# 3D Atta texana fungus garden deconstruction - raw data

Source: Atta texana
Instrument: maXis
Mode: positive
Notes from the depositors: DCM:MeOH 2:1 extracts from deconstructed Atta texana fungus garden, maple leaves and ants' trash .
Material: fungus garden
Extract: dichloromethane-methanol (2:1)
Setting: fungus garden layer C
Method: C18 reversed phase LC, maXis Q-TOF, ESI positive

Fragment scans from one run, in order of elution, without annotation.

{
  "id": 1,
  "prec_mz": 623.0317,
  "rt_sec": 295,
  "mz": [623.031,559.020,558.015,541.009,540.005,478.987,477.988,475.993,457.981,455.985,415.973,413.976,393.969,373.962,353.955,352.944,351.961,333.949,331.951,291.939,290.929,289.943,287.950,269.940],
  "abundance": [100,4,34,12,98,4,40,22,7,18,13,12,24,4,5,4,6,4,12,4,5,7,5,5]
}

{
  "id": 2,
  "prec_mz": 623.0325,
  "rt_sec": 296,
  "mz": [623.031,559.018,558.016,541.009,540.005,478.989,477.989,475.993,457.979,455.986,415.971,413.974,395.967,393.970,373.963,353.957,351.959,333.951,331.953,329.958,311.948,292.926,291.937,290.926,289.942,287.946,274.931,269.937],
  "abundance": [84,4,33,14,100,5,42,21,5,23,15,16,5,27,5,5,9,4,13,5,4,4,4,4,7,4,4,4]
}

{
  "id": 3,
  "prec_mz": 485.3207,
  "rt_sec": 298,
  "mz": [485.324,469.331,467.317,449.303,439.323,233.153,217.121,215.142,205.159,201.164,199.112,191.143,189.166,189.128,187.148,187.110,185.132,175.150,175.112,173.134,173.094,159.116,147.118,133.101,121.101,119.085,109.102,107.085],
  "abundance": [100,72,29,41,35,34,33,36,41,36,56,32,47,30,50,36,28,44,28,41,31,33,28,31,29,39,36,33]
}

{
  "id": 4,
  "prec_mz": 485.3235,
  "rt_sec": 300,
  "mz": [485.321,483.301,467.303,449.304,241.158,225.163,211.146,203.177,203.142,201.126,199.110,187.148,187.110,185.132,175.149,173.131,173.096,171.116,161.132,159.117,149.059,147.116,145.100,135.115,133.100,119.084,109.101,107.086],
  "abundance": [100,33,36,40,33,29,31,31,32,37,63,55,55,34,42,39,37,36,34,34,30,54,46,39,58,31,45,30]
}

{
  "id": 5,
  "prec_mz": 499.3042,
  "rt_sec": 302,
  "mz": [499.302,497.285,481.297,229.121,225.128,217.158,217.122,209.131,201.126,199.111,189.160,189.130,187.148,187.113,185.133,175.146,175.109,173.133,173.095,171.116,149.131,147.118,145.102,135.080,133.101,121.100,109.100,107.084],
  "abundance": [100,64,45,34,42,42,33,33,39,34,36,40,40,45,38,41,39,38,45,43,43,45,67,41,56,37,33,40]
}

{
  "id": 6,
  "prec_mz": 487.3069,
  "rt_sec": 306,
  "mz": [487.309,485.327,469.330,423.288,405.280,370.248,235.167,209.095,205.157,203.142,201.130,189.162,187.148,185.131,175.147,161.131,159.116,157.101,155.142,149.133,147.116,145.100,135.115,133.100,121.102,119.085,109.101,107.085],
  "abundance": [57,43,44,52,46,73,54,55,42,42,53,71,45,44,72,56,51,53,100,49,56,48,43,64,72,48,73,48]
}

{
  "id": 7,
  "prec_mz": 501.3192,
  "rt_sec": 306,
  "mz": [501.317,499.294,483.310,467.313,457.294,455.316,412.291,411.286,245.153,229.122,227.140,219.140,217.120,213.126,189.163,187.151,175.146,175.111,173.131,173.095,161.132,161.095,159.116,147.117,137.097,133.100,121.101,119.086],
  "abundance": [100,16,22,17,28,23,16,39,16,21,15,25,17,21,21,20,19,27,32,16,18,24,20,22,18,20,25,27]
}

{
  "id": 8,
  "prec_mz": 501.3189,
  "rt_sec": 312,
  "mz": [501.314,499.307,483.309,467.315,439.279,437.308,243.177,243.136,235.145,233.151,215.142,203.177,189.164,187.150,185.129,175.146,175.112,173.131,173.095,171.115,161.132,159.118,149.132,147.116,135.118,135.079,121.101,107.085],
  "abundance": [86,74,100,69,45,47,39,39,45,39,44,38,45,47,43,40,43,58,49,61,56,45,45,50,43,44,63,56]
}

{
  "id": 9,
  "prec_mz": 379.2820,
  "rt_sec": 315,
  "mz": [379.283,377.229,361.265,361.237,337.277,296.174,249.123,227.141,223.156,219.172,213.094,203.093,199.149,194.106,191.111,187.147,181.094,175.150,161.099,159.115,158.110,157.071,145.099,143.103,133.098,113.100,109.102,105.070],
  "abundance": [100,10,7,8,6,6,11,6,8,6,6,9,16,9,6,10,6,11,9,12,10,6,10,7,9,9,7,6]
}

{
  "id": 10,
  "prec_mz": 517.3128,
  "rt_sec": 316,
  "mz": [517.315,515.340,515.304,514.295,499.312,457.332,203.142,203.107,201.126,197.132,191.143,189.161,189.094,185.131,175.147,173.131,173.095,161.132,161.094,159.119,147.118,137.132,135.116,133.102,123.119,121.066,119.086,107.088],
  "abundance": [100,54,69,33,31,44,39,33,31,26,32,36,27,38,49,27,38,37,36,35,50,34,32,47,26,30,40,35]
}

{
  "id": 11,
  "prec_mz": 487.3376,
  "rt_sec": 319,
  "mz": [487.340,485.313,469.322,469.291,451.281,443.308,441.302,423.286,411.290,370.248,215.143,193.121,191.143,189.164,189.126,187.111,177.130,175.148,175.111,161.134,157.102,147.118,145.101,135.118,135.080,133.100,119.085,95.085],
  "abundance": [100,39,40,36,42,39,72,53,41,69,53,44,33,61,51,53,34,54,43,34,35,38,56,41,31,32,44,33]
}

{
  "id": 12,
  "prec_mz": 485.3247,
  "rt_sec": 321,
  "mz": [485.322,483.309,468.323,467.316,439.319,439.281,421.308,233.154,231.140,227.143,215.142,203.145,193.119,189.164,189.092,187.150,185.133,175.147,175.111,173.135,161.133,161.096,149.132,147.118,133.100,123.117,121.101,119.085],
  "abundance": [100,36,34,83,58,40,38,31,30,31,33,33,34,48,31,34,30,37,39,34,39,30,31,46,61,30,43,57]
}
